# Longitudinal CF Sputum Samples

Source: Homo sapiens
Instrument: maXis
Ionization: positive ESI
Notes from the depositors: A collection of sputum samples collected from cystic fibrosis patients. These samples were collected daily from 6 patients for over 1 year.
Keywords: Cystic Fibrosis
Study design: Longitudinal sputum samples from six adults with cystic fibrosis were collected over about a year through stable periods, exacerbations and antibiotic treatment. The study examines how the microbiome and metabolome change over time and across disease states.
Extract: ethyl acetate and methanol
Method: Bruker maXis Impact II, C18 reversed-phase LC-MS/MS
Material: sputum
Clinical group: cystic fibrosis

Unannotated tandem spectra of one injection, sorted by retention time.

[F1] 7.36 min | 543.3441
543.3438 → 114
513.8068 → 53
507.3591 → 25
506.3570 → 48
506.2874 → 27
488.2819 → 90
487.2783 → 999
341.3056 → 58
146.9774 → 49
104.1020 → 336

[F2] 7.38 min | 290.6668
234.9831 → 149
228.9828 → 155
216.9746 → 304
213.9532 → 165
198.9639 → 175
190.9599 → 249
184.1001 → 129
184.0699 → 999
167.0200 → 272
162.9405 → 110
149.0050 → 249
112.9834 → 161
112.0110 → 226
104.1023 → 305

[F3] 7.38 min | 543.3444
543.3438 → 192
514.3018 → 24
513.8087 → 47
506.3586 → 102
488.2858 → 135
487.2791 → 999
341.3005 → 38
240.0953 → 30
184.0711 → 24
146.9775 → 20
105.1063 → 27
104.1016 → 408
86.0908 → 29

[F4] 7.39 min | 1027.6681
1023.6799 → 33
834.9694 → 33
809.5687 → 32
774.6306 → 30
766.5944 → 33
637.1865 → 32
548.3558 → 72
547.3597 → 197
546.3540 → 999
540.5317 → 29
525.3729 → 45
524.3713 → 217
487.2849 → 40
104.1023 → 63

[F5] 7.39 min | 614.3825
521.5197 → 214
520.5063 → 480
503.4988 → 126
366.1396 → 221
265.2694 → 203
264.2662 → 999
204.0833 → 357
186.0731 → 321
168.0625 → 408
144.0625 → 138
140.0632 → 125
138.0510 → 357
126.0499 → 145
104.1023 → 198

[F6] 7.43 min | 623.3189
623.3148 → 749
558.0322 → 402
541.0356 → 399
540.0056 → 999
477.9906 → 420
476.0176 → 524
381.2931 → 299
367.3237 → 399
341.3140 → 387
289.9644 → 317
286.1776 → 308
283.0128 → 384
264.2768 → 463
221.1572 → 372

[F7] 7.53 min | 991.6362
527.3124 → 39
526.3159 → 92
525.3765 → 32
524.3714 → 104
508.2987 → 47
468.3323 → 38
467.3306 → 278
466.3266 → 999
448.3206 → 65
421.2663 → 34
342.3067 → 51
341.3010 → 69
295.3205 → 37
198.0487 → 37

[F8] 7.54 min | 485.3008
479.2471 → 119
462.2577 → 28
461.2264 → 79
445.2672 → 999
427.2630 → 61
392.2946 → 30
346.9575 → 48
342.3051 → 54
341.3037 → 155
312.3231 → 78
308.9468 → 37
294.3146 → 67
195.0013 → 43
176.9879 → 151

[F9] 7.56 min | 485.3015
479.2427 → 89
461.2325 → 90
446.2748 → 114
445.2673 → 999
427.2603 → 86
365.3067 → 37
342.3220 → 39
341.3065 → 159
329.6573 → 35
326.9628 → 33
312.3204 → 66
195.0018 → 50
176.9888 → 161
120.9679 → 38

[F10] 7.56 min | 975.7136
692.3965 → 33
630.6221 → 62
512.3938 → 48
511.3923 → 410
510.4810 → 33
510.3886 → 999
510.2906 → 266
509.3791 → 159
508.3764 → 443
467.3380 → 36
466.3238 → 136
450.2367 → 34
344.1965 → 34
104.1034 → 35

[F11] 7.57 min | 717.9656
715.3452 → 120
577.5143 → 275
575.4914 → 130
533.3756 → 83
484.8048 → 88
466.3271 → 94
384.1578 → 92
363.9569 → 86
339.2835 → 124
294.3126 → 85
265.2454 → 81
201.1202 → 184
184.0701 → 999
124.9988 → 77

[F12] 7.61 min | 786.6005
786.6057 → 36
606.5535 → 78
605.5506 → 677
604.5361 → 66
603.5319 → 229
352.2805 → 79
341.3026 → 51
339.2874 → 53
267.2677 → 23
265.2528 → 20
185.0754 → 35
184.0712 → 999

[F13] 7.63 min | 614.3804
521.5094 → 178
520.5044 → 367
503.4985 → 141
502.4964 → 215
366.1402 → 238
282.2743 → 100
264.2667 → 672
205.0884 → 79
204.0849 → 421
187.0799 → 69
186.0725 → 253
168.0623 → 613
138.0502 → 999
126.0484 → 87

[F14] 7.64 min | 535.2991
535.3039 → 530
461.2621 → 126
443.2439 → 251
359.2493 → 97
342.3218 → 170
341.3022 → 999
269.0366 → 379
212.9930 → 106
195.0000 → 949
184.0693 → 773
176.9914 → 329
167.9787 → 213
104.1023 → 680
97.0601 → 100

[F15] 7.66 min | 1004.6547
793.3901 → 42
605.5522 → 49
541.5698 → 43
536.4116 → 42
515.3444 → 55
514.3270 → 202
510.4004 → 57
494.3397 → 54
493.3457 → 244
492.3439 → 999
482.3304 → 49
475.3303 → 49
474.3469 → 55
471.2887 → 54

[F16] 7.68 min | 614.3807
521.5110 → 223
520.5032 → 309
504.5110 → 85
503.5076 → 87
502.5084 → 109
366.1421 → 239
265.2693 → 136
264.2665 → 999
252.2683 → 85
204.0834 → 464
186.0717 → 381
168.0600 → 417
144.0635 → 115
138.0524 → 749

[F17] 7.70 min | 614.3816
521.5153 → 188
520.5070 → 733
504.5154 → 146
503.5028 → 145
502.4995 → 347
367.1396 → 112
366.1391 → 299
265.2711 → 312
264.2681 → 999
204.0832 → 491
186.0723 → 333
168.0636 → 718
139.0548 → 211
138.0500 → 888

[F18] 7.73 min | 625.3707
623.3901 → 115
623.3136 → 136
623.0246 → 197
622.0297 → 999
616.3653 → 140
568.9683 → 98
518.8523 → 98
282.2824 → 93
265.2712 → 256
264.2618 → 416
191.1425 → 106
184.0677 → 348
160.0439 → 99
95.0537 → 114

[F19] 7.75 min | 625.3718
625.3661 → 116
623.0294 → 250
622.0275 → 999
616.3604 → 177
550.1486 → 91
520.5083 → 115
453.0579 → 126
359.0351 → 99
342.3239 → 100
341.3025 → 126
264.2688 → 202
177.0880 → 102
168.0624 → 95
104.1013 → 216

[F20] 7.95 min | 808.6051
806.5815 → 92
669.6058 → 114
668.6002 → 93
667.6060 → 95
666.5938 → 67
665.5974 → 140
627.5280 → 101
605.5457 → 133
472.3495 → 151
460.2734 → 96
361.2686 → 140
337.2711 → 158
207.9965 → 148
184.0699 → 999

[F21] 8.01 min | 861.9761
858.7297 → 145
844.5967 → 209
605.5472 → 774
604.5325 → 511
603.5308 → 875
528.1890 → 177
521.5098 → 348
520.5031 → 239
512.1926 → 166
366.1369 → 299
350.1501 → 190
204.0835 → 999
186.0740 → 148
184.0693 → 151

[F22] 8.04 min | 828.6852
828.6824 → 100
826.6509 → 45
774.5430 → 46
741.4919 → 71
725.4996 → 34
712.2145 → 34
646.4902 → 44
643.6034 → 35
632.0261 → 37
369.1934 → 36
336.0684 → 38
265.2695 → 39
185.0757 → 177
184.0710 → 999

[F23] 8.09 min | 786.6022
786.5955 → 33
784.5911 → 22
606.5549 → 36
605.5491 → 469
604.5377 → 66
603.5344 → 196
352.2798 → 38
341.3008 → 24
339.2863 → 40
265.2512 → 27
185.0732 → 52
184.0706 → 999
124.9929 → 20

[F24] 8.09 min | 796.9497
608.5598 → 172
606.5447 → 107
521.5117 → 77
520.5073 → 137
387.2980 → 65
368.1483 → 69
367.1378 → 90
366.1375 → 711
361.2733 → 108
204.0831 → 238
185.0778 → 78
184.0697 → 999
168.0627 → 215
97.0606 → 74

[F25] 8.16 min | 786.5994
786.6002 → 44
784.5934 → 32
606.5495 → 59
605.5502 → 477
604.5381 → 54
603.5337 → 227
341.3019 → 27
339.2886 → 53
185.0742 → 46
184.0707 → 999

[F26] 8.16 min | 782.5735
782.5698 → 80
780.5519 → 53
723.4875 → 92
600.5025 → 42
577.5172 → 41
392.2950 → 57
390.3062 → 92
389.3034 → 226
361.2708 → 69
339.2905 → 74
337.2726 → 101
185.0709 → 66
184.0703 → 999
146.9769 → 87

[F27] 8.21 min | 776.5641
774.6061 → 74
774.5378 → 75
731.5046 → 62
637.5444 → 48
605.5368 → 50
591.5371 → 121
392.2839 → 84
389.3095 → 83
387.2875 → 123
385.2667 → 61
339.2884 → 57
307.2996 → 54
185.0752 → 74
184.0702 → 999

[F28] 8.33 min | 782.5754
782.5665 → 85
780.5569 → 65
723.4867 → 49
639.5906 → 41
597.4879 → 33
509.2832 → 44
393.2881 → 32
390.3176 → 68
389.3029 → 134
361.2741 → 48
339.2882 → 47
337.2695 → 44
184.0708 → 999
146.9759 → 118

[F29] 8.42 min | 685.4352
685.4379 → 479
665.4752 → 26
609.4010 → 27
555.2629 → 21
553.3325 → 22
515.2831 → 24
502.3614 → 28
497.2616 → 39
376.3142 → 22
360.2962 → 29
245.1383 → 25
184.0709 → 999
178.1246 → 23
104.1038 → 32

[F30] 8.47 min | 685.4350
685.4379 → 597
497.2870 → 61
490.7270 → 36
411.2222 → 41
368.2088 → 45
360.1802 → 45
338.1971 → 44
299.2590 → 40
265.2445 → 50
234.0587 → 36
215.1425 → 39
184.0704 → 999
135.1013 → 36
98.9785 → 43
